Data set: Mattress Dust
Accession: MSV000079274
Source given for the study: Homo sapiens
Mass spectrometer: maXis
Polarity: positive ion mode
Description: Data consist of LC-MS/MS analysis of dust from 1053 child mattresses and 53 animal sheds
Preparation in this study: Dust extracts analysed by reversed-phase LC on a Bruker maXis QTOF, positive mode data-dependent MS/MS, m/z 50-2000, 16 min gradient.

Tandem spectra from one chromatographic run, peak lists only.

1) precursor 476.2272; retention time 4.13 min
# Very strong
221.080
# Medium
222.084,177.053,145.028
# Weak
476.222

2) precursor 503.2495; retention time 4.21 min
# Very strong
177.054
# Strong
503.251,145.028
# Medium
178.057,221.079,157.109,248.125,146.028,260.140,117.032

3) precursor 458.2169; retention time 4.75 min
# Very strong
381.132
# Strong
399.142,382.135,369.132,400.145
# Medium
255.064,309.112,370.135,290.092,366.106,305.115,458.215,291.099,294.087,161.057,162.068,262.099,277.118,234.066,306.123,277.088

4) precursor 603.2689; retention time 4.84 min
# Very strong
415.164,245.070
# Strong
227.059,263.080,416.167
# Medium
417.167,246.073
# Weak
228.062,433.174,209.048

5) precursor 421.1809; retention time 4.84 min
# Very strong
233.075
# Strong
383.164
# Medium
251.086,355.170,234.078,215.063,249.087,384.167,337.158,401.174,125.097,223.091
# Weak
338.159,319.155,205.082,231.077,373.177

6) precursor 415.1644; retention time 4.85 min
# Very strong
227.058,245.068,263.078
# Strong
209.047
# Medium
153.021,246.071,415.163,228.064,171.033,264.084,191.035,165.021

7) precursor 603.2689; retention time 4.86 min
# Very strong
415.163,245.069
# Strong
227.059,263.080,416.166
# Medium
246.071,417.169
# Weak
433.174,209.047,264.082,228.061

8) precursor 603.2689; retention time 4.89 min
# Very strong
415.164,245.070,227.058
# Strong
263.079,416.169
# Medium
246.071,261.040,228.060,413.120,417.160,264.086,255.058,265.082,431.137,413.264

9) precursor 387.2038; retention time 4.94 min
# Very strong
205.131
# Strong
178.118
# Medium
206.133

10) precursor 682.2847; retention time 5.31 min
# Very strong
221.080
# Strong
207.064,222.084,179.069
# Medium
147.044,623.211,682.285,175.038,624.213,177.052,403.138,145.028
# Weak
208.069,119.050

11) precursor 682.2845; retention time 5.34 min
# Very strong
221.080
# Strong
207.065
# Medium
147.043,222.084,623.210,179.070,682.278,119.049,177.054,175.037,403.137
# Weak
223.088

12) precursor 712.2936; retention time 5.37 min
# Very strong
251.091
# Strong
207.064
# Medium
179.070,252.096,712.291,175.037,147.046,208.068

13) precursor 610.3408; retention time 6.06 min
# Very strong
610.341
# Strong
478.314,133.031
# Medium
592.332,479.312,460.308

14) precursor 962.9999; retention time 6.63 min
# Very strong
507.135
# Strong
423.363,500.243,441.376,523.099,129.056,424.368,491.745,500.745,853.426,149.130

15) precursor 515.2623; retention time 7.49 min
# Very strong
515.263
# Strong
184.072
# Weak
104.107,487.269

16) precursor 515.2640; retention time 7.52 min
# Very strong
515.262
# Medium
184.073,487.266

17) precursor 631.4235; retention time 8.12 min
# Very strong
335.188,317.179
# Strong
353.199,336.193,354.205
# Medium
318.184,319.222,371.212

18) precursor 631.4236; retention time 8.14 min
# Very strong
335.189,317.178,353.199
# Strong
336.192
# Medium
354.202,318.183,595.409,337.192

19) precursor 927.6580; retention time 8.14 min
# Very strong
335.189,353.200
# Strong
595.403,317.178,613.415,631.424,336.192,596.406
# Medium
614.418,354.201,318.181,371.211,632.427,337.181,633.434
# Weak
597.406,615.424

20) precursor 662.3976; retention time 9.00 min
# Very strong
662.399
# Medium
549.312,484.395
# Weak
184.071

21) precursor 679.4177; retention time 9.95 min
# Very strong
679.417
# Strong
325.211
# Medium
677.397
# Weak
326.216,506.494

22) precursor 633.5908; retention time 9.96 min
# Very strong
633.592
# Strong
631.452
# Medium
335.216,613.448,319.221,353.222

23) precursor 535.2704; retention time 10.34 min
# Very strong
535.270
# Strong
497.277
# Medium
137.059,441.217,363.171,498.281,476.257,307.105,251.047,364.180

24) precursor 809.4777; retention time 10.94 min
# Very strong
809.478
# Strong
431.242,531.330
# Medium
532.331,567.328,401.224,301.137,747.507

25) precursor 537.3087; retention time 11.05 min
# Very strong
537.309

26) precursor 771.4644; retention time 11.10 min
# Very strong
771.465
# Strong
529.313
# Medium
530.318,184.072
# Weak
429.255

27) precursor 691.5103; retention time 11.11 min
# Very strong
691.511
# Strong
505.351
# Medium
689.495,409.256,209.079,435.200,503.331,353.226,437.215,688.513,506.351
# Weak
688.474

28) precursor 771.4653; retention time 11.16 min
# Very strong
771.467
# Strong
529.311
# Medium
184.071,530.314,754.489

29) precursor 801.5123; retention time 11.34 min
# Very strong
801.511,184.073
# Medium
545.344,185.076,445.255,783.503,781.555,413.267,785.504

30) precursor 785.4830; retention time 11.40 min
# Very strong
785.479
# Medium
529.312,184.073,530.315
# Weak
617.478,185.074

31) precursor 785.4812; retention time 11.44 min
# Very strong
785.481
# Medium
529.313,184.073,530.320
# Weak
531.319,741.498,783.568

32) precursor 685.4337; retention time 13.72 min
# Very strong
685.434
# Medium
665.457
